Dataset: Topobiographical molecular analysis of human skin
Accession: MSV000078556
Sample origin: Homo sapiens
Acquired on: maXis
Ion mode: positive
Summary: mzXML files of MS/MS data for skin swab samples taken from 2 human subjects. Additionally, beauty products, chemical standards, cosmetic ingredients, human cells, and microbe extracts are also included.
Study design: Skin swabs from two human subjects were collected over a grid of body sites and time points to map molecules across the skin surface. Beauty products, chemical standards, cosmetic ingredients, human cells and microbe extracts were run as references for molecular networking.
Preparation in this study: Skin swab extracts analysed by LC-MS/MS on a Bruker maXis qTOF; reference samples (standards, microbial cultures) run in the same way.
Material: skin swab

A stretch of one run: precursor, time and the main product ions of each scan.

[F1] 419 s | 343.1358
105.0323=54
106.0364=7
107.0419=6
126.9748=5
151.1082=5
162.8004=7
163.0742=100
164.0771=11
165.0762=5
175.0204=6
263.1953=5
301.8712=5
327.0752=5
341.1929=5

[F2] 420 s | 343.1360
105.0318=30
106.0343=4
155.0538=6
163.0730=100
164.0758=13
165.0839=4
171.1415=6
207.1212=4
288.0231=4
333.2122=4
341.1360=4
341.2564=3

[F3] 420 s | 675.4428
163.0721=2
164.0790=2
183.0942=3
197.2110=3
332.1461=3
337.1021=44
338.1086=3
365.1334=100
366.1371=14
371.7871=3
433.1464=3
477.2006=2
504.3113=3
666.9525=3

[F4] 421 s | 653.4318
117.0892=2
261.1101=3
337.1027=100
338.1067=18
339.1081=6
365.1316=4
651.3260=2

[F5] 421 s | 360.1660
105.0312=33
106.0338=10
153.0525=3
163.0730=100
164.0382=5
164.0759=16
211.1406=4
250.0805=3
315.9985=4
316.8508=4
357.2422=4

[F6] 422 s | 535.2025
179.0997=43
190.1282=45
192.0162=45
227.1248=84
233.0780=45
262.1900=43
285.9483=61
337.0959=70
352.9263=50
376.9070=45
377.2005=52
431.1543=45
492.0593=48
532.3752=100

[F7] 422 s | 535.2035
105.0294=74
112.0839=54
149.0890=56
163.0695=54
180.1016=59
191.1081=54
208.1382=59
294.2241=67
357.2084=62
398.9234=54
456.8277=67
466.9027=56
474.3341=56
533.3393=100

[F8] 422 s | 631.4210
133.0857=8
177.1098=9
201.1166=7
261.1083=30
262.1118=9
291.1339=7
337.1014=12
377.1909=8
409.1247=37
410.1238=14
443.3581=9
507.1955=17
508.1971=8
629.2346=100

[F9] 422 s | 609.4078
134.0907=43
146.0905=44
160.1151=41
163.0727=100
178.0954=49
199.0776=48
309.1898=43
333.1905=41
365.1283=71
395.3718=56
396.3684=46
504.8294=48
523.0923=51
602.9279=48

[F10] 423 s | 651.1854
166.0253=3
201.0987=4
318.1262=3
337.1033=100
338.0310=5
338.1054=31
339.1073=7
365.1377=10
462.0993=3
522.3514=3
615.8799=3
621.3688=3
630.3615=3
648.8343=3

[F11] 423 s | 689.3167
127.1138=77
155.0662=100
177.0898=67
252.1632=64
321.1868=69
338.1069=67
349.1622=87
349.1946=64
362.8331=62
390.2431=79
613.8195=67
647.7411=67
686.3861=90
687.4360=69

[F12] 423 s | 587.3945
102.0637=29
111.0717=32
122.0611=30
133.0836=42
177.1114=59
195.0698=34
337.0997=61
365.1303=45
399.2643=29
571.2095=30
578.9034=100
579.4169=44
579.9077=50
581.8886=32

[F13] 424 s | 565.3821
124.0748=18
133.0843=72
147.0955=21
241.1294=19
337.1042=25
338.1058=23
510.0025=30
548.9064=19
556.8955=100
557.3947=40
557.8944=27
559.3747=32
559.8644=21
562.3209=19

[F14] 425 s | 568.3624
133.0867=19
331.1652=14
333.1776=14
365.1317=14
377.2157=19
556.8929=36
557.3983=28
557.9029=15
558.4041=18
559.3730=34
559.8671=17
565.4109=100
565.9108=71
566.4107=58

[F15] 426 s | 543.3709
133.0845=25
134.0877=20
295.6913=19
333.1891=18
337.0980=23
375.1956=27
498.4885=21
509.9980=26
519.0109=28
534.8839=97
535.3834=100
535.8849=31
537.3598=50
537.8679=47

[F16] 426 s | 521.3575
133.0842=24
142.0896=10
177.0872=17
177.1084=16
211.0686=12
295.6857=11
423.7722=12
505.3571=12
512.8693=99
513.3690=100
513.8593=22
515.1655=11
515.3536=22
515.8460=16

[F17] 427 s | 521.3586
133.0831=17
181.0501=13
221.1327=12
254.1364=11
295.2141=13
414.7592=9
417.2341=19
501.3488=13
512.8702=100
513.3713=46
513.8710=29
515.3464=42
515.8512=27
516.3468=15

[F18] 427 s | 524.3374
133.0860=21
221.1397=21
415.7639=19
491.3676=19
512.8682=72
513.3732=44
513.8741=37
515.3459=48
515.8498=30
521.2038=49
521.3845=100
521.8858=91
522.2199=26
522.3868=45

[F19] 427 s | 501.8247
133.0842=17
177.0877=13
178.0929=13
352.2471=15
377.1989=12
384.2260=13
490.8578=78
491.3551=64
491.8577=16
492.3616=21
493.3358=57
495.3264=15
499.3676=100
499.8717=35

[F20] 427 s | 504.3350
111.0739=10
213.1098=10
232.1251=12
241.2476=14
328.7635=13
395.1839=10
397.8602=11
472.3145=11
493.3337=54
493.8393=35
494.3285=24
501.3208=29
501.8463=100
502.3490=47

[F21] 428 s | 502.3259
177.1069=12
285.2775=17
384.2354=11
395.7267=12
490.8545=92
491.3567=60
491.8537=29
492.3525=11
493.3345=61
493.8350=79
494.3372=29
499.3688=100
499.8701=75
500.3710=32

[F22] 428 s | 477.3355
102.0657=14
133.0820=18
276.1465=17
327.7572=13
362.2193=18
370.7343=14
373.2125=15
430.2964=15
468.8431=100
469.3451=68
469.8401=55
471.3184=61
471.8226=14
472.3165=14

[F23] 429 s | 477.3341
109.1046=8
276.1596=16
295.7009=9
330.2251=8
340.7415=9
347.2239=11
370.7185=13
458.4398=9
468.8437=100
469.3442=57
469.8425=13
471.3197=26
471.8180=20
475.3148=10

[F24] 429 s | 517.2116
105.0329=39
111.0411=24
177.0895=100
178.0934=22
201.1093=57
257.0658=24
273.1676=27
275.0764=19
361.0902=18
385.1165=21
400.1937=17
448.2404=18
448.7403=17
457.1710=37

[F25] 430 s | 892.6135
113.0648=49
133.0844=59
161.1154=49
227.1489=59
435.2345=56
467.7925=56
688.6189=51
737.8374=56
778.9968=59
819.5250=56
875.1104=51
875.6240=95
876.6155=100
890.5520=59

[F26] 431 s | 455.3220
141.1107=19
141.1667=11
221.1402=11
325.2926=17
340.2033=11
341.7184=14
351.1952=18
372.2129=12
438.3223=14
446.8327=76
447.3309=47
447.8337=20
449.3067=100
449.8056=27

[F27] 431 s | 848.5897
133.0861=19
137.1051=16
177.1071=21
221.1349=33
225.0086=16
239.1699=16
635.3936=17
639.0120=17
705.3364=17
808.0270=16
831.6035=100
832.6041=29
833.6174=19
845.5203=22

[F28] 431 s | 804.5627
133.0827=35
177.1103=20
265.1626=17
329.3058=36
337.1120=20
353.8796=17
365.1297=19
370.2632=17
396.8297=17
397.2536=20
787.5745=100
788.5791=38
789.5917=22
790.5914=19

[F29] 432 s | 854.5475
111.0403=57
115.0779=57
166.0920=60
177.0878=79
221.1306=52
263.1407=50
354.0180=62
377.1874=57
461.3264=60
515.2740=64
577.2964=69
591.4814=60
850.6523=100
851.6321=100

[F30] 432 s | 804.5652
111.1116=19
117.0893=19
133.0856=26
177.1100=18
221.1354=18
265.1621=19
285.2780=24
330.3154=16
353.2116=18
445.1833=14
591.3627=15
787.5732=100
788.5848=59
789.5784=19

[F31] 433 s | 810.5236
143.1081=28
177.1072=31
267.1616=28
279.1977=29
285.1825=28
319.0029=31
365.1238=34
452.3347=29
468.2580=34
481.0305=29
675.2555=31
802.9170=29
806.6124=68
807.6138=100

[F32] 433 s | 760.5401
109.0860=20
133.0835=30
175.0905=20
221.1349=23
265.1630=23
283.1248=20
285.2778=22
309.1855=26
329.2987=43
365.1360=23
417.3449=39
591.2784=17
743.5520=100
744.5432=47

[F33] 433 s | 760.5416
117.0893=12
133.0834=45
177.1104=21
221.1469=8
265.1613=11
285.2790=9
309.1866=14
329.3034=11
381.1280=9
397.2338=12
548.3376=9
743.5524=100
744.5507=30
745.5584=13

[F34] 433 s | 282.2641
97.1007=41
99.0830=23
100.0710=23
121.0994=32
135.1156=32
136.1189=23
139.1098=23
149.1301=69
153.1264=22
167.1400=20
212.1964=26
247.2399=72
265.2477=100
266.2618=30

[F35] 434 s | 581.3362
131.0327=73
160.9893=67
236.2120=67
263.1826=77
267.1520=83
278.9751=73
325.1613=67
337.1073=100
355.8347=70
365.1394=67
409.2627=67
482.3177=70
494.8730=70
525.7379=87

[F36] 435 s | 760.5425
105.0305=30
133.0881=67
177.1136=30
245.1439=37
279.1909=36
297.2397=29
311.1929=29
365.1326=41
450.1090=32
452.2670=30
581.1407=29
716.4204=32
743.5469=100
744.5544=48

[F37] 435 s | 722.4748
105.0314=68
109.0990=46
133.0835=68
177.0823=44
194.1241=41
252.0527=41
258.0633=42
337.1020=100
358.1711=44
502.9240=44
564.6899=53
718.5620=53
719.5601=90
720.4312=58

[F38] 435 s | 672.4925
123.1199=9
149.0551=10
163.0719=8
177.1093=18
221.1327=10
248.1414=7
285.2760=15
329.3061=16
460.2869=9
600.8990=8
611.4564=13
655.4926=100
656.5012=36
657.5085=10

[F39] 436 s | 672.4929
133.0840=29
161.1144=7
177.1088=9
197.2252=7
221.1353=16
285.2748=7
329.2991=18
343.1485=10
353.2203=7
416.2585=7
459.2752=10
655.4972=100
656.4992=41
657.5059=7

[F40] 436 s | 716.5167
105.0322=43
107.9654=24
123.0415=29
133.0863=35
177.0907=100
285.2806=26
329.3006=25
337.0966=24
377.1921=71
378.1975=21
503.3107=41
577.3089=28
699.5201=89
700.5332=52

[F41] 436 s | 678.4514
153.1116=3
177.1098=3
337.1022=45
338.1069=8
365.0291=3
365.1327=100
366.1312=12
367.1434=7
485.0941=3
490.8651=3
613.6125=3
674.5383=3
675.5397=6
676.6212=3

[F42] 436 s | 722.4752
105.0298=69
149.0478=66
155.0835=60
214.9188=60
279.9389=80
330.7852=57
337.1109=100
345.1338=57
365.1324=57
366.1315=57
381.0990=100
656.5092=57
691.4705=60
718.6570=60

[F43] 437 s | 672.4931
105.0305=9
117.0871=16
133.0838=26
149.0624=10
177.1118=11
221.1365=18
285.2760=19
309.1877=17
329.2996=14
337.1015=9
397.2354=15
655.4982=100
656.4997=57
657.5058=13

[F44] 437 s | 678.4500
250.2285=3
291.1697=3
329.0771=3
337.1037=54
338.1030=18
339.1063=7
365.1336=100
365.7436=3
366.1370=21
367.1360=5
459.2916=3
482.2216=3
520.2454=3
674.5391=3

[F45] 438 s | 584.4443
133.0844=16
177.1105=16
221.1371=9
265.1623=7
285.2767=17
309.1865=7
329.3040=13
371.2251=36
372.2325=6
567.4430=100
568.4501=27
569.4556=5
581.3639=51
582.3634=29

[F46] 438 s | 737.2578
105.0306=42
147.9962=37
177.0897=100
199.0973=32
206.9267=37
229.0406=42
279.0315=34
365.1309=58
377.1883=37
394.0672=58
441.3364=37
536.3393=41
594.1655=68
733.5073=42

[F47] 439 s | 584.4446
117.0895=4
133.0839=23
177.1118=10
265.1622=4
285.2743=29
286.2815=6
329.3028=14
371.2260=18
372.2189=4
567.4430=100
568.4478=32
569.4470=16
581.3613=52
582.3666=24

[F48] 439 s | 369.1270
105.0313=63
123.0417=22
166.9994=17
177.0886=100
178.0901=16
197.0087=16
221.0303=22
239.0553=30
245.0473=24
258.0716=19
275.0792=47
361.0948=34
366.1392=24
367.1394=59

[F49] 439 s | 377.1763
105.0315=35
106.0343=7
123.0439=24
155.9984=7
164.9945=7
168.0758=7
177.0898=100
178.0912=16
183.0985=7
228.1297=7
251.0431=26
252.0526=9
255.1544=9
375.2117=11

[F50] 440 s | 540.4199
133.0855=15
177.1102=15
221.1352=8
241.2503=10
265.1621=4
283.1711=4
285.2765=14
286.2783=4
327.1998=17
328.2083=4
329.3008=12
523.4186=100
524.4205=33
525.4266=11

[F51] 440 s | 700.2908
105.0316=27
111.0427=4
123.0423=7
163.0704=3
177.0896=100
178.0921=15
377.1927=71
378.1965=17
505.2395=4
577.2997=12
578.2988=5

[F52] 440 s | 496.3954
133.0840=13
177.0875=10
177.1098=7
221.1321=6
239.1470=4
283.1726=35
285.2760=21
286.2802=6
329.3000=6
435.3672=4
479.3922=100
480.3954=26
481.4028=8
482.4073=4

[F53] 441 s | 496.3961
117.0899=3
133.0839=14
177.0874=4
177.1109=16
221.1324=5
239.1532=4
283.1721=22
284.1763=5
285.2760=10
329.3007=7
435.3671=3
479.3920=100
480.3959=24
481.3961=3

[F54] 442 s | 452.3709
113.1347=5
133.0835=33
177.1101=17
221.1375=6
239.1475=31
240.1501=12
241.2482=8
273.0242=8
285.2723=11
329.3005=8
365.1273=9
435.3658=100
435.4254=5
436.3705=38

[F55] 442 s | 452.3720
133.0846=16
141.1094=4
151.0908=4
177.1092=10
178.1113=6
195.1184=5
197.2227=6
239.1461=29
240.1505=4
285.2794=8
329.2994=7
435.3655=100
436.3684=32
437.3680=5

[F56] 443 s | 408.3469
130.9553=5
133.0834=18
151.0951=8
153.0680=5
177.1100=9
177.1654=7
195.1201=27
196.1253=6
215.0208=8
233.0306=7
251.0445=42
285.2750=10
391.3394=100
392.3368=11

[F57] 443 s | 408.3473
89.0585=4
133.0862=16
152.0645=5
177.1111=4
195.1203=34
196.1268=4
197.2353=6
241.2538=4
251.0454=91
252.0479=12
253.0478=4
347.3149=4
391.3396=100
392.3426=29

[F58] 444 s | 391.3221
97.0531=4
99.1147=4
133.0809=5
152.0599=7
153.0684=7
175.0123=5
195.1251=16
221.1158=4
233.0365=5
249.8764=4
251.0448=100
251.0878=4
252.0489=22
253.0519=6

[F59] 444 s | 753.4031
105.0322=2
163.0720=4
164.0775=4
251.0423=10
252.0448=5
337.0998=3
343.1503=4
360.1795=3
365.1337=100
366.1377=13
367.1454=4
641.2990=3
641.3387=3
699.3824=3

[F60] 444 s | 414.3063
177.0914=22
196.1181=9
243.1992=10
273.0269=100
274.0297=13
275.2749=10
291.0370=17
369.0820=9
377.1853=10
401.2142=8
403.2158=9
411.2722=8
